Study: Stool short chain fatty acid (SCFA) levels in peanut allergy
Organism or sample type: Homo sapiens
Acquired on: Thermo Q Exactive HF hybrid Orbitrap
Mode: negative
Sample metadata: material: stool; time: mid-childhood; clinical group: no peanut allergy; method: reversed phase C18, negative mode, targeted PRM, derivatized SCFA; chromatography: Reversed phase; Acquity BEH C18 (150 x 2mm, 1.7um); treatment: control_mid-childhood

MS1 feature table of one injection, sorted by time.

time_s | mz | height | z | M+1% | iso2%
278 | 186.8922 | 7.2e3 | - | - | -
278 | 258.8192 | 7.1e3 | - | - | -
278 | 242.8873 | 6.6e3 | - | - | -
278 | 369.8615 | 5.5e3 | - | - | -
279 | 227.9127 | 7.6e3 | - | - | -
279 | 181.9467 | 7.0e3 | - | - | -
279 | 222.9156 | 6.7e3 | - | - | -
279 | 253.8269 | 6.5e3 | - | - | -
279 | 211.9922 | 6.2e3 | - | - | -
279 | 172.9573 | 6.2e3 | - | - | -
279 | 255.0264 | 6.2e3 | - | - | -
279 | 191.8673 | 7.0e3 | - | - | -
279 | 259.9098 | 5.5e3 | - | - | -
279 | 372.9034 | 5.4e3 | - | - | -
280 | 180.9229 | 2.8e4 | - | - | -
280 | 193.8151 | 8.1e3 | - | - | -
280 | 264.9095 | 7.2e3 | - | - | -
280 | 156.9868 | 7.5e3 | - | - | -
280 | 252.8836 | 5.4e3 | - | - | -
281 | 284.0891 | 9.9e3 | - | - | -
281 | 218.8688 | 7.0e3 | - | - | -
281 | 180.9229 | 2.7e4 | - | - | -
281 | 429.8602 | 6.2e3 | - | - | -
281 | 221.0041 | 5.4e3 | - | - | -
281 | 200.8897 | 6.0e3 | - | - | -
281 | 256.8221 | 5.5e3 | - | - | -
281 | 237.9247 | 1.4e4 | - | - | -
281 | 425.1323 | 1.1e4 | - | - | -
281 | 206.9884 | 6.1e3 | - | - | -
281 | 411.8553 | 5.4e3 | - | - | -
282 | 232.9148 | 2.7e4 | - | - | -
282 | 235.9623 | 6.7e3 | - | - | -
282 | 346.8022 | 6.1e3 | - | - | -
282 | 290.0744 | 7.2e3 | - | - | -
282 | 214.0484 | 6.5e3 | - | - | -
282 | 369.8615 | 6.3e3 | - | - | -
282 | 368.8900 | 6.1e3 | - | - | -
282 | 304.9176 | 1.4e4 | - | - | -
282 | 300.0663 | 8.3e3 | - | - | -
282 | 202.9286 | 7.0e3 | - | - | -
282 | 172.8672 | 6.6e3 | - | - | -
282 | 299.0162 | 6.3e3 | - | - | -
283 | 181.1538 | 2.9e4 | - | - | -
283 | 292.0691 | 7.7e3 | - | - | -
283 | 336.0955 | 6.0e3 | - | - | -
283 | 187.0971 | 7.6e3 | - | - | -
283 | 246.0287 | 1.6e4 | - | - | -
283 | 278.0397 | 1.0e4 | - | - | -
283 | 353.8563 | 7.4e3 | - | - | -
283 | 240.9029 | 6.7e3 | - | - | -
283 | 237.9075 | 5.7e3 | - | - | -
283 | 167.0554 | 5.6e3 | - | - | -
283 | 160.9147 | 5.4e3 | - | - | -
283 | 333.9299 | 5.4e3 | - | - | -
283 | 273.0481 | 1.2e4 | - | - | -
283 | 287.0556 | 8.4e3 | - | - | -
283 | 191.9311 | 6.6e3 | - | - | -
283 | 299.8415 | 5.7e3 | - | - | -
284 | 207.9838 | 1.3e4 | - | - | -
284 | 255.8578 | 7.4e3 | - | - | -
284 | 291.0077 | 6.4e3 | - | - | -
284 | 363.8698 | 8.0e3 | - | - | -
284 | 355.8940 | 6.9e3 | - | - | -
284 | 200.9329 | 5.8e3 | - | - | -
284 | 180.9229 | 2.8e4 | - | - | -
284 | 194.9366 | 6.1e3 | - | - | -
284 | 276.9224 | 5.9e3 | - | - | -
284 | 160.9820 | 5.8e3 | - | - | -
285 | 346.8023 | 7.3e3 | - | - | -
285 | 266.9241 | 7.0e3 | - | - | -
285 | 273.0171 | 6.9e3 | - | - | -
285 | 236.9991 | 6.6e3 | - | - | -
285 | 173.9957 | 7.6e3 | - | - | -
285 | 185.0814 | 6.1e3 | - | - | -
286 | 240.9028 | 6.8e3 | - | - | -
286 | 261.8798 | 5.6e3 | - | - | -
286 | 323.9010 | 5.8e3 | - | - | -
286 | 370.8868 | 5.6e3 | - | - | -
286 | 194.9461 | 7.8e3 | - | - | -
286 | 233.9122 | 6.8e3 | - | - | -
286 | 227.9127 | 6.7e3 | - | - | -
286 | 235.0036 | 6.6e3 | - | - | -
286 | 357.8578 | 6.6e3 | - | - | -
286 | 175.9412 | 5.6e3 | - | - | -
286 | 363.8764 | 5.4e3 | - | - | -
287 | 252.8834 | 6.8e3 | - | - | -
287 | 203.8792 | 6.3e3 | - | - | -
287 | 249.0193 | 5.7e3 | - | - | -
287 | 336.8911 | 5.4e3 | - | - | -
287 | 235.8613 | 2.5e4 | - | - | -
287 | 252.9958 | 6.1e3 | - | - | -
287 | 218.8664 | 5.8e3 | - | - | -
287 | 299.0162 | 5.7e3 | - | - | -
287 | 207.8773 | 1.3e4 | - | - | -
287 | 336.0702 | 9.7e3 | - | - | -
287 | 214.0484 | 6.7e3 | - | - | -
287 | 181.9314 | 5.8e3 | - | - | -
287 | 172.8314 | 5.6e3 | - | - | -
287 | 199.9359 | 6.4e3 | - | - | -
287 | 172.8672 | 6.0e3 | - | - | -
